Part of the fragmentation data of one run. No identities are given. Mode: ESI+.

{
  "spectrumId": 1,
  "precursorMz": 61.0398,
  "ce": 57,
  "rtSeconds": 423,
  "msms": [[54.6065,48],[61.0398,999]]
}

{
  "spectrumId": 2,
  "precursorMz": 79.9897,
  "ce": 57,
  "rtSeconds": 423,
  "msms": [[67.4785,999]]
}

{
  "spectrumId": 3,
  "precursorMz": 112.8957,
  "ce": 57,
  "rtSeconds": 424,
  "msms": [[84.0807,358],[112.8958,999]]
}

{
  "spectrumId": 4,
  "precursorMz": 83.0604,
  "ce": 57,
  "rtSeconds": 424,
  "msms": [[52.7504,81],[56.0498,95],[58.7735,78],[68.7323,85],[80.4218,69],[83.0605,999]]
}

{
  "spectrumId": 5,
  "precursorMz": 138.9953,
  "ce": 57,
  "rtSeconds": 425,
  "msms": [[67.2365,837],[70.1060,827],[70.4821,929],[71.0980,999],[71.7194,855],[82.5108,898],[87.6847,854],[104.9058,878],[134.7458,929]]
}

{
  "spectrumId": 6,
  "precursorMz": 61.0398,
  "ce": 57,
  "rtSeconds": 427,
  "msms": [[61.0399,999]]
}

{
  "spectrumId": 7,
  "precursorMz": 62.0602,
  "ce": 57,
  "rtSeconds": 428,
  "msms": [[53.9504,233],[54.2631,249],[62.0603,999]]
}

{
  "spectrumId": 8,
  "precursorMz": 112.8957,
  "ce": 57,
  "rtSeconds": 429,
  "msms": [[59.7943,486],[107.0880,529],[112.8960,999]]
}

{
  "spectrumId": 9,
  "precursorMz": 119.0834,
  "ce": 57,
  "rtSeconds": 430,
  "msms": [[58.0653,669],[59.0687,999],[59.0731,337],[60.0765,602]]
}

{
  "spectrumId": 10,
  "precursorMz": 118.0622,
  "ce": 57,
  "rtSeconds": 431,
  "msms": [[58.0653,999],[59.0732,561],[118.0660,16]]
}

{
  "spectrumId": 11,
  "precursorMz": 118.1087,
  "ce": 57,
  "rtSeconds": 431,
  "msms": [[58.0653,999],[59.0732,476],[118.1067,11]]
}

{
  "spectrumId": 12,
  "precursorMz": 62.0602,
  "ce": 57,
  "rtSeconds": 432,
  "msms": [[53.8641,30],[59.4429,28],[59.8688,34],[62.0602,999]]
}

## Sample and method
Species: Homo sapiens
MS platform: Thermo Q Exactive HF hybrid Orbitrap
Time: 4 days
Treatment: mock infection (DMEM only)
Material: A549 cells
Strain: A549
Run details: genotype: Human
Study: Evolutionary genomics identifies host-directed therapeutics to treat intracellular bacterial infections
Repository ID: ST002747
